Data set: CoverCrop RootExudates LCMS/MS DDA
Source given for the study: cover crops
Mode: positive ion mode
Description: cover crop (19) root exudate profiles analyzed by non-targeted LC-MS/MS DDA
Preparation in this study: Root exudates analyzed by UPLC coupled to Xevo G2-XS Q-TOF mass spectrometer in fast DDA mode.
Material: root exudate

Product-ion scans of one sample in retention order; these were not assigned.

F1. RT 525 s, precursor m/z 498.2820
99.993 / 56
139.006 / 31
228.103 / 37
231.135 / 30
312.826 / 29
313.124 / 30
341.240 / 37
370.148 / 42
424.784 / 100
472.987 / 31

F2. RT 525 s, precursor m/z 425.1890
110.034 / 70
210.081 / 50
210.089 / 72
268.958 / 33
276.325 / 54
343.132 / 100
343.150 / 45
344.144 / 52
359.168 / 44
407.205 / 32

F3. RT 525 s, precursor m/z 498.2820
172.889 / 72
195.114 / 48
202.020 / 48
252.048 / 52
313.123 / 58
317.185 / 100
325.274 / 50
374.110 / 56
424.322 / 50
456.207 / 50

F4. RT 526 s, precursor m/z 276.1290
146.060 / 21
202.121 / 73
202.131 / 15
203.131 / 43
220.094 / 38
220.103 / 21
246.115 / 19
260.128 / 72
261.135 / 100
261.147 / 21

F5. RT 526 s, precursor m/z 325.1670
135.088 / 31
149.097 / 75
179.073 / 32
191.025 / 32
191.145 / 100
209.127 / 38
221.133 / 64
237.113 / 35
242.252 / 80
285.113 / 43

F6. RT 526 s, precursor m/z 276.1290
146.063 / 25
202.123 / 76
203.129 / 24
203.142 / 11
220.098 / 59
246.113 / 18
260.128 / 86
260.139 / 27
261.135 / 100
262.139 / 8

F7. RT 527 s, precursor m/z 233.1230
133.065 / 11
145.064 / 8
173.097 / 8
175.076 / 22
176.081 / 5
189.130 / 7
203.108 / 100
204.110 / 8
217.126 / 42
218.131 / 10

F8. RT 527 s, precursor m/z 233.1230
83.036 / 7
109.074 / 11
133.065 / 16
147.082 / 9
175.077 / 8
203.106 / 100
203.117 / 19
204.109 / 8
217.121 / 41
218.129 / 12

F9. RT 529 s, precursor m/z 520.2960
67.054 / 62
164.932 / 64
184.081 / 100
229.021 / 62
316.201 / 73
321.200 / 48
343.140 / 55
345.125 / 88
433.299 / 55
480.241 / 53

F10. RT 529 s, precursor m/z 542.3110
88.048 / 66
209.097 / 98
247.135 / 92
276.194 / 59
287.150 / 52
287.206 / 73
410.292 / 53
430.955 / 87
453.149 / 100
502.363 / 56

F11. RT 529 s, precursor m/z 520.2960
133.089 / 77
147.102 / 100
185.075 / 63
234.179 / 53
280.272 / 72
301.120 / 65
307.096 / 86
344.145 / 58
439.827 / 82
490.924 / 58

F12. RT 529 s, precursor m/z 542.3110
116.108 / 54
145.102 / 41
199.141 / 73
321.179 / 46
426.227 / 41
457.183 / 57
470.257 / 84
484.252 / 100
501.238 / 71
523.251 / 48

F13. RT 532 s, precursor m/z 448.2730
238.093 / 20
265.143 / 18
348.227 / 20
361.083 / 15
366.219 / 100
366.234 / 47
367.083 / 30
386.274 / 18
389.230 / 31
408.236 / 96

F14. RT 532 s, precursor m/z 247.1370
83.063 / 8
124.082 / 23
124.089 / 100
124.101 / 15
148.088 / 31
163.095 / 9
165.026 / 11
169.067 / 8
215.094 / 19
231.173 / 10

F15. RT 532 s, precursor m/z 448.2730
82.986 / 19
105.076 / 28
247.134 / 58
317.223 / 20
333.229 / 19
366.221 / 74
367.220 / 37
367.235 / 19
408.237 / 100
430.302 / 25

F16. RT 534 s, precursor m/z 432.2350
231.136 / 78
235.181 / 43
263.168 / 100
263.188 / 35
264.162 / 32
291.154 / 40
295.193 / 87
350.232 / 25
371.297 / 27
375.218 / 28

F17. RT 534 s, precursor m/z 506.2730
257.143 / 18
273.151 / 11
291.159 / 53
319.155 / 37
323.187 / 25
333.179 / 19
351.180 / 100
352.193 / 11
379.017 / 12
488.352 / 19

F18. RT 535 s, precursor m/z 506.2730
156.081 / 28
263.173 / 23
291.155 / 46
291.166 / 35
319.147 / 41
319.157 / 65
333.167 / 20
351.179 / 100
352.191 / 32
365.189 / 19

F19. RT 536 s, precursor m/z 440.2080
95.089 / 93
114.054 / 56
129.916 / 59
237.164 / 73
245.063 / 85
324.299 / 100
327.306 / 66
331.303 / 61
359.149 / 59
359.170 / 61

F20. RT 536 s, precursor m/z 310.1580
109.062 / 83
121.102 / 75
183.063 / 58
203.141 / 59
229.129 / 75
250.074 / 61
250.904 / 72
269.194 / 100
270.204 / 58
270.312 / 73

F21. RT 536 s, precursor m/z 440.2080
142.948 / 35
167.109 / 34
184.901 / 37
248.132 / 31
284.204 / 54
317.151 / 42
337.204 / 43
353.174 / 100
354.917 / 31
358.148 / 79

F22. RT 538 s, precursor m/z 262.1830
84.048 / 64
95.086 / 100
119.092 / 80
120.086 / 62
130.041 / 77
181.057 / 92
206.105 / 64
217.192 / 72
221.104 / 100
248.067 / 95

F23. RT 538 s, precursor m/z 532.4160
180.086 / 61
185.134 / 87
250.137 / 63
277.217 / 82
289.155 / 59
410.145 / 59
416.322 / 65
424.251 / 96
460.378 / 100
470.455 / 61

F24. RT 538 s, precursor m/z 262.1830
94.075 / 42
142.081 / 75
145.096 / 39
167.129 / 38
172.095 / 45
180.099 / 38
189.169 / 68
227.091 / 100
246.127 / 93
248.159 / 46

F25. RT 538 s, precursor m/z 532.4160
149.095 / 64
151.113 / 66
210.146 / 66
301.032 / 100
347.202 / 70
351.738 / 68
359.168 / 68
372.169 / 66
471.178 / 61
515.329 / 64

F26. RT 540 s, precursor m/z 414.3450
138.129 / 100
153.128 / 46
168.951 / 40
175.148 / 40
219.096 / 33
273.187 / 33
332.302 / 38
343.183 / 35
356.179 / 36
357.146 / 45

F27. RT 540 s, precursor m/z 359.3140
134.113 / 25
147.126 / 21
195.189 / 100
235.066 / 34
237.117 / 23
259.169 / 34
271.182 / 21
277.263 / 86
277.272 / 37
343.244 / 21

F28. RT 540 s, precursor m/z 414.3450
107.088 / 39
109.096 / 41
122.097 / 62
213.165 / 58
225.053 / 52
226.160 / 87
314.291 / 100
332.297 / 57
373.238 / 42
414.345 / 40

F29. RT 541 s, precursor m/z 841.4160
364.150 / 2
512.736 / 2
548.752 / 2
566.311 / 5
624.534 / 2
641.293 / 2
761.012 / 2
774.318 / 2
798.131 / 2
841.424 / 100

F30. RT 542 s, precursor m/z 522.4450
151.043 / 53
237.119 / 53
257.195 / 100
261.097 / 40
275.134 / 42
279.220 / 43
309.334 / 96
437.234 / 86
440.125 / 47
522.443 / 87

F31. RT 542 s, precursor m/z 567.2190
85.104 / 8
151.075 / 8
193.083 / 9
227.057 / 9
289.155 / 31
301.076 / 100
302.074 / 15
523.277 / 8
549.328 / 9
559.851 / 14

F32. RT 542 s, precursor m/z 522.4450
83.084 / 39
257.111 / 53
257.198 / 53
295.261 / 53
366.144 / 100
383.178 / 39
402.232 / 75
449.215 / 54
468.454 / 89
505.454 / 72

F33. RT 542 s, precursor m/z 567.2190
219.136 / 7
289.154 / 13
301.077 / 100
320.171 / 9
367.169 / 8
457.199 / 7
465.972 / 7
531.346 / 6
549.434 / 8
550.501 / 5

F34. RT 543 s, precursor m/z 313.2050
104.993 / 100
113.058 / 8
160.057 / 8
161.054 / 62
166.020 / 7
175.071 / 9
213.133 / 7
217.121 / 43
217.134 / 11
273.189 / 20

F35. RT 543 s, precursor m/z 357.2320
113.015 / 81
121.098 / 42
149.101 / 60
173.137 / 47
205.156 / 31
219.143 / 100
233.155 / 33
233.165 / 70
245.217 / 48
316.197 / 76

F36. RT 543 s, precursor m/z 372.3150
109.106 / 4
200.069 / 5
241.084 / 4
249.061 / 12
250.059 / 4
283.263 / 100
283.286 / 8
284.266 / 16
331.271 / 5
332.249 / 6

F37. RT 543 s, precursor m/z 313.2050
67.049 / 25
104.991 / 100
104.999 / 56
161.048 / 25
161.058 / 85
191.006 / 19
217.118 / 31
228.184 / 23
296.070 / 23
296.145 / 25

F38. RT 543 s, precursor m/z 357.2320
159.112 / 33
173.064 / 39
173.143 / 57
191.141 / 28
212.055 / 36
219.144 / 79
233.159 / 100
316.164 / 28
317.177 / 28
317.201 / 65

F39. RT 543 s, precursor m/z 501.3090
95.092 / 18
206.044 / 44
206.055 / 31
296.297 / 67
341.350 / 16
363.325 / 27
363.343 / 12
379.110 / 100
419.118 / 13
420.095 / 11

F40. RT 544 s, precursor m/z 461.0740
146.959 / 12
187.074 / 12
200.162 / 11
210.920 / 100
339.213 / 11
361.137 / 12
379.104 / 53
379.120 / 73
380.114 / 17
421.172 / 11

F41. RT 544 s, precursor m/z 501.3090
206.043 / 13
296.287 / 16
296.307 / 21
360.142 / 9
361.137 / 10
379.112 / 100
384.228 / 7
419.106 / 12
420.096 / 10
484.309 / 6

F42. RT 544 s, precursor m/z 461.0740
146.959 / 26
167.141 / 13
210.917 / 31
210.927 / 100
266.995 / 20
361.139 / 14
379.099 / 48
379.113 / 80
380.110 / 13
380.125 / 20

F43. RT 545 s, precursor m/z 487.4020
149.135 / 54
186.089 / 44
191.113 / 72
335.260 / 59
365.134 / 85
367.157 / 100
383.138 / 46
405.117 / 44
405.355 / 86
406.356 / 46

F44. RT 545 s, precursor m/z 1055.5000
367.148 / 100
711.313 / 43
712.325 / 36
741.430 / 41
871.184 / 33
877.464 / 68
890.263 / 37
971.784 / 40
1007.079 / 32
1013.237 / 45

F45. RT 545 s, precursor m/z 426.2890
136.021 / 9
144.084 / 7
176.971 / 57
199.985 / 11
345.159 / 100
345.180 / 32
346.166 / 8
367.149 / 11
391.284 / 8
391.310 / 8

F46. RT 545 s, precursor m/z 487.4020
137.073 / 31
174.038 / 40
336.137 / 28
361.140 / 42
365.129 / 31
368.160 / 34
400.109 / 39
401.190 / 28
445.234 / 100
483.784 / 36

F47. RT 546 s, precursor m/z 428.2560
81.072 / 12
133.106 / 19
178.967 / 11
275.153 / 10
276.151 / 11
309.281 / 100
335.146 / 13
346.160 / 36
347.162 / 25
365.176 / 11

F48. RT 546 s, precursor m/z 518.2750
276.209 / 15
303.169 / 21
317.174 / 31
331.154 / 12
349.194 / 14
349.209 / 19
377.196 / 100
409.226 / 28
469.242 / 12
508.825 / 18

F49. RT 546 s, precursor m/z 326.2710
83.088 / 34
93.035 / 21
100.113 / 100
101.114 / 22
107.085 / 22
133.110 / 32
153.130 / 21
209.148 / 41
249.187 / 27
285.104 / 48

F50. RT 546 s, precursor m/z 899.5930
218.140 / 5
561.242 / 6
571.409 / 7
588.323 / 5
649.879 / 12
765.331 / 5
789.263 / 6
833.241 / 6
841.009 / 5
899.595 / 100

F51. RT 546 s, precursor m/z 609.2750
220.185 / 35
368.164 / 41
376.434 / 54
416.312 / 100
469.758 / 46
525.287 / 41
561.842 / 53
569.202 / 39
601.388 / 39
603.997 / 57

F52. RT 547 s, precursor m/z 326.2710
83.085 / 41
83.091 / 71
100.112 / 100
125.098 / 40
135.111 / 35
175.025 / 69
208.208 / 37
211.121 / 38
285.114 / 56
285.261 / 54

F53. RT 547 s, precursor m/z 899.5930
649.018 / 5
653.344 / 5
699.567 / 6
709.998 / 10
761.427 / 6
788.221 / 5
788.763 / 9
821.673 / 6
854.211 / 6
899.596 / 100

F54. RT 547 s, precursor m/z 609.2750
106.950 / 100
173.129 / 77
221.084 / 55
221.096 / 75
355.075 / 59
461.789 / 75
495.204 / 57
564.368 / 80
564.677 / 100
593.313 / 66

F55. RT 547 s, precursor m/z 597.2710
210.078 / 21
210.090 / 100
310.134 / 24
311.146 / 70
397.106 / 21
426.249 / 21
497.264 / 24
515.338 / 38
516.039 / 29
579.185 / 22

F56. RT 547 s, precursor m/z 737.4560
132.962 / 35
219.130 / 45
233.120 / 27
253.206 / 50
336.213 / 28
508.117 / 27
517.821 / 31
531.328 / 100
692.246 / 91
717.293 / 32

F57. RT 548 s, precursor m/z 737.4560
313.170 / 100
358.155 / 39
367.153 / 28
535.136 / 31
640.663 / 24
656.363 / 25
692.208 / 24
699.842 / 39
719.427 / 46
728.425 / 26

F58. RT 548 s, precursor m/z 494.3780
127.970 / 100
174.063 / 41
329.067 / 52
366.235 / 47
368.134 / 55
412.122 / 92
412.322 / 74
412.830 / 50
421.139 / 53
456.736 / 42

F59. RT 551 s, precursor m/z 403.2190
144.086 / 64
157.104 / 83
243.100 / 100
251.167 / 64
272.014 / 62
280.245 / 76
304.264 / 76
311.121 / 60
344.232 / 88
357.204 / 64

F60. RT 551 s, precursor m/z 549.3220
84.078 / 55
89.064 / 84
173.117 / 86
192.851 / 69
207.061 / 61
279.157 / 100
359.216 / 49
379.231 / 53
382.218 / 49
491.727 / 51

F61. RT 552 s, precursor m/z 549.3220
100.116 / 50
269.177 / 100
304.124 / 55
331.132 / 62
347.744 / 58
349.182 / 62
352.255 / 56
380.205 / 73
486.291 / 50
520.279 / 58

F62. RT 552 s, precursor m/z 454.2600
124.076 / 71
147.109 / 59
239.104 / 59
305.296 / 55
314.275 / 65
331.130 / 100
339.175 / 88
341.182 / 65
372.172 / 94
438.213 / 55

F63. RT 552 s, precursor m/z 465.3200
114.059 / 10
142.169 / 9
196.126 / 7
281.193 / 20
309.184 / 10
383.150 / 8
418.322 / 18
418.344 / 100
419.330 / 19
419.360 / 14

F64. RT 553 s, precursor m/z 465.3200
80.952 / 11
196.133 / 14
281.177 / 17
281.195 / 11
375.331 / 10
402.215 / 23
405.298 / 13
418.338 / 100
418.370 / 32
419.348 / 17

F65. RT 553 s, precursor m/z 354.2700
138.127 / 42
141.057 / 26
152.145 / 37
208.206 / 78
208.214 / 45
236.200 / 100
237.206 / 26
254.876 / 36
273.129 / 44
335.856 / 28

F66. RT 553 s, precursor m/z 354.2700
100.112 / 22
101.116 / 20
151.072 / 22
152.045 / 27
208.204 / 34
208.211 / 82
209.897 / 20
236.201 / 100
254.871 / 38
277.161 / 25

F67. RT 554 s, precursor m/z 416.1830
149.093 / 33
153.027 / 43
154.121 / 32
196.175 / 47
267.841 / 34
297.271 / 100
333.288 / 32
334.848 / 39
359.232 / 32
362.283 / 30

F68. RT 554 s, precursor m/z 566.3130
257.219 / 100
259.203 / 76
288.067 / 56
330.221 / 56
336.210 / 56
358.146 / 66
485.128 / 59
499.318 / 59
548.447 / 66
549.438 / 59

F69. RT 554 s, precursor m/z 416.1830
100.115 / 13
109.104 / 17
138.136 / 18
297.278 / 100
297.295 / 48
315.113 / 17
316.191 / 14
334.852 / 28
354.225 / 13
368.444 / 18

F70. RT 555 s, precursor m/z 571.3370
133.089 / 38
133.097 / 62
337.143 / 41
357.136 / 45
358.152 / 40
409.126 / 37
442.157 / 44
484.106 / 100
511.397 / 40
530.331 / 63

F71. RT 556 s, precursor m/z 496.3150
104.105 / 27
173.068 / 12
184.071 / 100
185.090 / 11
227.110 / 12
262.084 / 8
357.138 / 21
357.154 / 26
432.335 / 13
437.295 / 8

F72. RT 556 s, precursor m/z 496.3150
104.105 / 9
104.110 / 17
184.073 / 100
184.085 / 18
310.039 / 9
337.186 / 8
338.144 / 7
378.192 / 11
414.126 / 18
478.331 / 21

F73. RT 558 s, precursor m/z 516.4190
138.134 / 25
201.124 / 29
289.142 / 28
317.134 / 25
351.133 / 32
352.135 / 100
375.301 / 28
393.165 / 63
417.347 / 35
516.423 / 98

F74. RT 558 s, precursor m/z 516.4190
138.127 / 39
169.092 / 25
351.131 / 100
352.128 / 43
353.126 / 100
357.139 / 27
357.152 / 21
393.162 / 72
394.149 / 33
394.170 / 18

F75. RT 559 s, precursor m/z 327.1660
151.078 / 100
177.135 / 20
213.097 / 27
241.085 / 49
242.098 / 28
243.106 / 22
270.126 / 30
271.130 / 81
277.339 / 22
281.207 / 21

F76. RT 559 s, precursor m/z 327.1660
123.075 / 35
147.095 / 53
149.099 / 36
151.073 / 56
175.082 / 42
242.091 / 36
253.126 / 50
253.201 / 48
271.122 / 42
271.138 / 100

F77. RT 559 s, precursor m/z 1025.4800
231.161 / 23
377.159 / 8
416.117 / 14
545.556 / 6
691.303 / 20
710.402 / 9
884.984 / 6
967.334 / 7
982.581 / 7
1025.475 / 100

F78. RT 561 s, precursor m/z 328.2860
104.074 / 44
105.063 / 100
139.145 / 64
161.116 / 67
202.161 / 43
243.176 / 57
248.029 / 64
268.193 / 84
287.116 / 62
288.237 / 64

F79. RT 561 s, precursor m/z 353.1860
89.062 / 48
151.102 / 65
159.090 / 43
183.135 / 43
185.030 / 43
189.065 / 40
210.092 / 44
216.123 / 42
283.121 / 100
313.249 / 74

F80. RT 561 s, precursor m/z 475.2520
351.126 / 12
351.141 / 16
352.137 / 100
353.136 / 18
353.146 / 12
369.136 / 5
414.341 / 5

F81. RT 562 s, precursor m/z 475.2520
110.083 / 13
351.131 / 66
352.139 / 100
353.124 / 48
353.146 / 10
355.240 / 10
357.160 / 9
372.160 / 15
416.162 / 10
416.216 / 7

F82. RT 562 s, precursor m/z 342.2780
105.037 / 47
131.029 / 42
147.011 / 50
155.003 / 48
216.172 / 67
229.085 / 53
230.018 / 43
240.176 / 62
301.068 / 100
302.079 / 82

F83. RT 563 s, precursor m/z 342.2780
121.102 / 43
129.040 / 32
148.087 / 35
163.084 / 37
202.127 / 37
214.170 / 64
254.281 / 40
301.078 / 100
302.079 / 61
325.226 / 43

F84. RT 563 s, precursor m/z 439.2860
357.150 / 100
358.152 / 21
358.171 / 6
392.311 / 14

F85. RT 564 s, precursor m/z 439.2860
266.176 / 8
267.176 / 4
357.147 / 100
358.149 / 22
392.318 / 6
393.318 / 6

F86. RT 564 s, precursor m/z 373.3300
91.051 / 4
207.177 / 5
209.204 / 100
210.207 / 8
215.107 / 6
262.212 / 16
291.278 / 75
291.293 / 30
293.195 / 5
326.355 / 5

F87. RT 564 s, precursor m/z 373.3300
209.202 / 80
210.206 / 15
291.282 / 100
292.285 / 28

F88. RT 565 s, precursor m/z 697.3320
123.049 / 28
210.087 / 100
210.101 / 25
258.112 / 14
309.133 / 20
409.175 / 23
411.204 / 19
498.241 / 16
515.284 / 26
685.319 / 15

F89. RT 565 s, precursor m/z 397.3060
89.061 / 21
134.091 / 9
163.146 / 8
175.150 / 11
203.149 / 14
204.153 / 13
231.137 / 12
231.145 / 12
240.003 / 7
357.148 / 100

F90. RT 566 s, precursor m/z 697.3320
210.078 / 8
210.095 / 22
310.139 / 12
311.152 / 7
365.144 / 6
409.170 / 7
409.186 / 7
411.199 / 14
597.289 / 7
697.341 / 100

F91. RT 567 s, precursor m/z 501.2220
116.067 / 17
123.049 / 100
214.107 / 30
220.989 / 21
265.106 / 18
359.132 / 22
419.167 / 22
431.251 / 18
460.294 / 18
461.219 / 19

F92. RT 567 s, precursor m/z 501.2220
181.163 / 44
255.006 / 48
264.140 / 81
290.176 / 56
330.220 / 48
378.937 / 45
399.816 / 48
449.277 / 44
455.413 / 44
484.323 / 100

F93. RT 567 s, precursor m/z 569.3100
281.146 / 48
289.226 / 80
327.145 / 100
358.145 / 43
451.217 / 46
480.350 / 61
505.306 / 46
538.040 / 59
552.177 / 50
555.301 / 62

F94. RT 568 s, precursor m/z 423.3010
89.059 / 72
133.084 / 39
133.090 / 24
200.847 / 11
216.114 / 30
367.189 / 45
367.209 / 15
394.211 / 100
395.207 / 19
395.228 / 26

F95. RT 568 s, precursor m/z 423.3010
89.060 / 61
89.067 / 18
133.086 / 45
206.095 / 16
216.116 / 64
324.242 / 13
337.205 / 22
338.145 / 17
394.211 / 100
395.218 / 15

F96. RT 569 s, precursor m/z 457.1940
285.156 / 5
335.156 / 100
353.162 / 4
357.142 / 11
372.961 / 5
376.183 / 25

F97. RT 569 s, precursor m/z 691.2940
161.114 / 14
357.140 / 66
357.152 / 100
480.314 / 13
481.097 / 12
516.256 / 28
592.977 / 12
615.336 / 20
651.344 / 15
681.999 / 14

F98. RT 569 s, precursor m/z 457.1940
123.084 / 4
282.315 / 5
289.168 / 5
335.153 / 100
335.180 / 13
336.161 / 5
357.145 / 5
358.158 / 5
376.184 / 21

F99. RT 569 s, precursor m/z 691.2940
301.169 / 4
357.121 / 6
357.148 / 100
594.612 / 4
606.978 / 6
651.347 / 8
674.263 / 4

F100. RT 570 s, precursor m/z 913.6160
437.253 / 3
542.074 / 5
702.696 / 6
725.437 / 5
756.940 / 3
771.232 / 7
814.531 / 4
875.029 / 4
889.468 / 3
913.617 / 100

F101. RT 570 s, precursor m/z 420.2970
100.113 / 65
165.059 / 100
174.048 / 85
225.126 / 61
245.027 / 78
290.079 / 76
305.174 / 65
363.251 / 59
379.233 / 91
420.296 / 60

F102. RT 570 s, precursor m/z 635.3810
198.032 / 46
252.119 / 46
254.987 / 67
283.077 / 50
357.147 / 83
461.234 / 54
468.808 / 71
489.225 / 63
577.387 / 81
579.676 / 100

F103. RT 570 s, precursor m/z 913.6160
233.181 / 4
568.239 / 3
579.258 / 5
589.698 / 16
612.043 / 5
626.231 / 4
741.325 / 10
818.404 / 3
855.294 / 4
913.610 / 100

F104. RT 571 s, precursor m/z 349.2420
83.092 / 5
140.101 / 7
203.056 / 7
232.117 / 5
235.135 / 8
238.122 / 9
291.230 / 100
292.231 / 35
315.246 / 5
320.189 / 9

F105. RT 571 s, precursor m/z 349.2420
105.069 / 5
222.223 / 5
291.227 / 100
291.247 / 10
292.237 / 14

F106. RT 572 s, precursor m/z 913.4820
546.273 / 1
616.203 / 1
641.324 / 1
692.675 / 1
745.915 / 2
787.889 / 1
856.077 / 1
883.794 / 1
896.416 / 1
913.479 / 100

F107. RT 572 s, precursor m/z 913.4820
148.008 / 1
569.409 / 1
751.704 / 2
805.275 / 2
827.216 / 2
841.363 / 3
884.824 / 1
895.550 / 2
895.577 / 1
913.480 / 100

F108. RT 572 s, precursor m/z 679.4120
134.098 / 85
223.147 / 42
324.071 / 45
353.137 / 100
364.155 / 78
417.114 / 43
467.048 / 53
575.970 / 45
602.001 / 68
639.371 / 53

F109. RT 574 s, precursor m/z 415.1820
89.061 / 30
235.950 / 27
247.129 / 27
283.276 / 29
289.082 / 100
294.277 / 34
334.846 / 71
338.260 / 36
375.255 / 24
387.284 / 27

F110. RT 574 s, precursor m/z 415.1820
100.078 / 67
233.165 / 56
301.994 / 62
311.289 / 72
311.301 / 45
333.837 / 53
334.849 / 69
357.148 / 100
372.251 / 44
375.177 / 53

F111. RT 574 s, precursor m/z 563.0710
238.142 / 100
306.871 / 25
326.193 / 30
393.118 / 29
441.816 / 30
463.369 / 39
467.302 / 26
481.073 / 30
514.756 / 31
533.314 / 45

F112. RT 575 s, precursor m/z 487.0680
84.016 / 40
162.042 / 43
221.134 / 59
243.155 / 33
320.259 / 36
325.156 / 37
351.190 / 27
365.144 / 100
365.155 / 29
404.495 / 33

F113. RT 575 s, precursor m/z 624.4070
202.066 / 54
282.941 / 46
323.321 / 60
325.166 / 46
448.183 / 46
517.324 / 44
527.823 / 100
534.356 / 44
542.237 / 53
601.371 / 77

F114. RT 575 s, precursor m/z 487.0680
109.100 / 53
142.944 / 62
205.121 / 51
265.231 / 53
286.242 / 45
315.210 / 47
365.164 / 100
441.305 / 43
444.314 / 51
454.281 / 45

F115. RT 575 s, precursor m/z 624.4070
89.062 / 63
112.056 / 64
179.099 / 63
301.089 / 64
499.940 / 77
523.264 / 54
544.284 / 61
553.191 / 59
585.290 / 68
607.403 / 100

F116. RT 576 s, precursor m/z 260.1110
92.028 / 23
99.991 / 17
109.107 / 28
133.104 / 18
136.931 / 18
168.123 / 16
200.136 / 17
200.143 / 26
218.153 / 17
245.122 / 100

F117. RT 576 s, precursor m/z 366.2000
112.113 / 100
122.103 / 22
136.056 / 41
179.058 / 21
195.069 / 21
205.120 / 19
209.059 / 21
221.058 / 21
263.083 / 37
284.054 / 21

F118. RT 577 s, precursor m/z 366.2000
108.095 / 18
112.111 / 100
113.058 / 23
256.141 / 23
263.133 / 14
279.135 / 18
279.167 / 19
327.125 / 17
348.203 / 15
349.275 / 29
